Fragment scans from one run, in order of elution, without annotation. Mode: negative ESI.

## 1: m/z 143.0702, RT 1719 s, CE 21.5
mz:61.987 ab:34, mz:70.956 ab:100, mz:85.884 ab:23, mz:113.925 ab:30, mz:143.070 ab:44

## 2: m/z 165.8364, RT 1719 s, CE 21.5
mz:116.927 ab:3, mz:122.060 ab:6, mz:135.951 ab:3, mz:165.836 ab:100

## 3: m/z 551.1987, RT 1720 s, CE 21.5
mz:68.994 ab:11, mz:112.984 ab:100

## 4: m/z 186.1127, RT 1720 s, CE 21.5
mz:112.984 ab:2, mz:115.919 ab:2, mz:125.060 ab:2, mz:125.096 ab:58, mz:127.887 ab:2, mz:139.888 ab:3, mz:141.904 ab:3, mz:142.897 ab:12, mz:158.798 ab:2, mz:158.892 ab:23
mz:169.086 ab:2, mz:186.113 ab:100

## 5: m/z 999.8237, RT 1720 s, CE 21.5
mz:75.310 ab:71, mz:97.268 ab:100, mz:108.580 ab:80, mz:189.146 ab:82, mz:744.590 ab:85

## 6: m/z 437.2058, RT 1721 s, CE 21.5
mz:68.994 ab:12, mz:99.886 ab:2, mz:112.945 ab:2, mz:112.984 ab:100, mz:169.050 ab:2, mz:200.132 ab:2, mz:220.264 ab:2, mz:244.764 ab:2, mz:256.933 ab:2

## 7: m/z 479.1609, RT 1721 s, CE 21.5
mz:70.953 ab:7, mz:70.957 ab:16, mz:105.027 ab:4, mz:165.938 ab:4, mz:193.926 ab:5, mz:317.920 ab:5, mz:345.176 ab:100, mz:345.212 ab:4, mz:443.101 ab:5

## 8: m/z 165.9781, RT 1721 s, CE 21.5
mz:70.912 ab:11, mz:119.940 ab:2, mz:122.023 ab:2, mz:165.978 ab:100

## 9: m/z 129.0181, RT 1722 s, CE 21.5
mz:61.987 ab:35, mz:85.028 ab:100, mz:99.924 ab:34, mz:101.023 ab:51, mz:129.018 ab:98

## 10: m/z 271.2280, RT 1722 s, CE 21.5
mz:59.012 ab:2, mz:68.994 ab:6, mz:82.896 ab:1, mz:112.984 ab:100, mz:132.130 ab:1, mz:134.894 ab:2, mz:224.879 ab:2, mz:226.977 ab:2, mz:238.869 ab:1, mz:257.949 ab:1
mz:271.228 ab:90

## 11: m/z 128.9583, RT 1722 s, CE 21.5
mz:61.987 ab:21, mz:85.028 ab:100, mz:99.924 ab:25, mz:101.023 ab:27

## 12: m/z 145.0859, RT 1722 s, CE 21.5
mz:51.948 ab:3, mz:53.017 ab:2, mz:53.019 ab:3, mz:71.103 ab:2, mz:81.037 ab:2, mz:83.049 ab:29, mz:96.107 ab:3, mz:99.080 ab:15, mz:99.924 ab:6, mz:100.932 ab:42
mz:101.059 ab:27, mz:101.932 ab:6, mz:115.919 ab:100, mz:116.919 ab:11, mz:116.927 ab:3, mz:145.086 ab:22

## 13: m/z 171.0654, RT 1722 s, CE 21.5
mz:68.994 ab:9, mz:71.102 ab:14, mz:71.106 ab:11, mz:72.976 ab:5, mz:74.960 ab:32, mz:76.956 ab:32, mz:82.103 ab:6, mz:99.080 ab:6, mz:109.064 ab:11, mz:111.081 ab:8
mz:112.984 ab:100, mz:127.075 ab:97, mz:127.111 ab:8, mz:134.864 ab:8, mz:135.906 ab:5, mz:136.862 ab:6, mz:139.891 ab:7, mz:153.091 ab:6, mz:171.065 ab:47

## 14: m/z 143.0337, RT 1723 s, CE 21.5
mz:61.987 ab:75, mz:99.044 ab:61, mz:113.925 ab:100, mz:138.124 ab:42, mz:143.034 ab:76

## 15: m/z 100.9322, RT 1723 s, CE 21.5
mz:57.033 ab:2, mz:70.067 ab:1, mz:100.932 ab:100

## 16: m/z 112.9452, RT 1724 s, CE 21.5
mz:59.049 ab:2, mz:68.994 ab:100

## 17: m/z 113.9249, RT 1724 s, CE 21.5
mz:57.033 ab:2, mz:59.049 ab:5, mz:60.038 ab:1, mz:68.994 ab:100, mz:69.998 ab:83, mz:95.856 ab:2, mz:97.930 ab:2, mz:113.925 ab:23

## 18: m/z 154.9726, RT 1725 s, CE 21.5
mz:58.990 ab:11, mz:60.986 ab:26, mz:68.994 ab:18, mz:101.037 ab:3, mz:111.080 ab:1, mz:112.984 ab:100, mz:154.973 ab:2

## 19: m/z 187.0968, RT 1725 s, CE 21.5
mz:57.974 ab:1, mz:59.012 ab:1, mz:85.895 ab:1, mz:99.924 ab:2, mz:100.932 ab:2, mz:112.984 ab:1, mz:115.919 ab:3, mz:116.927 ab:1, mz:125.060 ab:1, mz:125.096 ab:48
mz:126.099 ab:3, mz:141.127 ab:1, mz:142.897 ab:10, mz:143.070 ab:3, mz:143.898 ab:12, mz:158.892 ab:15, mz:159.893 ab:18, mz:169.050 ab:1, mz:169.087 ab:2, mz:187.097 ab:100

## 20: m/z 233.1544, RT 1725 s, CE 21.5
mz:83.049 ab:3, mz:97.064 ab:2, mz:100.925 ab:1, mz:112.984 ab:9, mz:116.920 ab:1, mz:137.003 ab:2, mz:138.999 ab:24, mz:139.895 ab:1, mz:145.896 ab:1, mz:157.884 ab:1
mz:159.065 ab:3, mz:188.942 ab:6, mz:189.945 ab:1, mz:200.866 ab:2, mz:200.940 ab:6, mz:201.864 ab:1, mz:201.881 ab:1, mz:201.940 ab:4, mz:233.152 ab:100

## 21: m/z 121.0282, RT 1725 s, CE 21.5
mz:50.989 ab:2, mz:62.289 ab:2, mz:71.234 ab:3, mz:71.238 ab:7, mz:121.028 ab:100

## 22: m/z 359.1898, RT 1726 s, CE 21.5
mz:71.005 ab:100, mz:88.949 ab:23, mz:112.984 ab:69, mz:190.887 ab:26, mz:233.165 ab:60, mz:295.182 ab:24

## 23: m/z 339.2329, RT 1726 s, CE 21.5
mz:163.111 ab:4, mz:339.233 ab:100

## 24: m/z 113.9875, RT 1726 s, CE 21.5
mz:57.033 ab:4, mz:59.049 ab:5, mz:68.994 ab:100, mz:69.998 ab:87, mz:70.028 ab:2, mz:71.012 ab:2, mz:82.939 ab:2, mz:97.930 ab:4, mz:113.988 ab:19

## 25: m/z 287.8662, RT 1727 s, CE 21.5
mz:89.974 ab:1, mz:112.984 ab:3, mz:129.874 ab:1, mz:161.888 ab:10, mz:245.819 ab:1, mz:255.876 ab:100, mz:287.866 ab:2

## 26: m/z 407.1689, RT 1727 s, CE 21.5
mz:68.994 ab:9, mz:76.012 ab:3, mz:106.912 ab:3, mz:112.984 ab:100, mz:114.840 ab:3, mz:238.997 ab:3, mz:305.719 ab:3

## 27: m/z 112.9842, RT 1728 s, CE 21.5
mz:57.033 ab:1, mz:59.049 ab:2, mz:68.994 ab:100, mz:70.094 ab:2, mz:112.984 ab:10

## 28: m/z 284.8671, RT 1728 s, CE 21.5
mz:112.984 ab:8, mz:124.925 ab:1, mz:125.103 ab:1, mz:125.111 ab:1, mz:158.889 ab:10, mz:194.804 ab:1, mz:217.059 ab:1, mz:252.877 ab:100, mz:284.867 ab:3

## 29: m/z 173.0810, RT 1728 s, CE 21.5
mz:57.931 ab:2, mz:59.012 ab:4, mz:61.987 ab:3, mz:76.957 ab:4, mz:78.087 ab:2, mz:78.953 ab:5, mz:99.007 ab:2, mz:111.080 ab:53, mz:112.084 ab:2, mz:112.984 ab:12
mz:115.919 ab:2, mz:127.112 ab:3, mz:128.880 ab:3, mz:129.054 ab:4, mz:129.091 ab:6, mz:129.878 ab:13, mz:173.081 ab:100

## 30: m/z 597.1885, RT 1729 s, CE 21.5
mz:58.921 ab:3, mz:100.932 ab:17, mz:112.984 ab:15, mz:115.919 ab:40, mz:158.974 ab:100, mz:308.743 ab:3, mz:403.843 ab:4, mz:441.707 ab:3, mz:497.239 ab:3

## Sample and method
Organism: Solanum lycopersicum
Mass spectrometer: Thermo Q Exactive Plus Orbitrap
Preparation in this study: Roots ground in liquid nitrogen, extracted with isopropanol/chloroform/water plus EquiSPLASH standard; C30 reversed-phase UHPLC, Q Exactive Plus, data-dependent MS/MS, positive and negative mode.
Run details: material: roots; treatment: hypoxia (48 h waterlogging); method: C30 reversed phase, negative mode; strain: Moneymaker; extract: isopropanol/chloroform/methanol lipid extraction
Study: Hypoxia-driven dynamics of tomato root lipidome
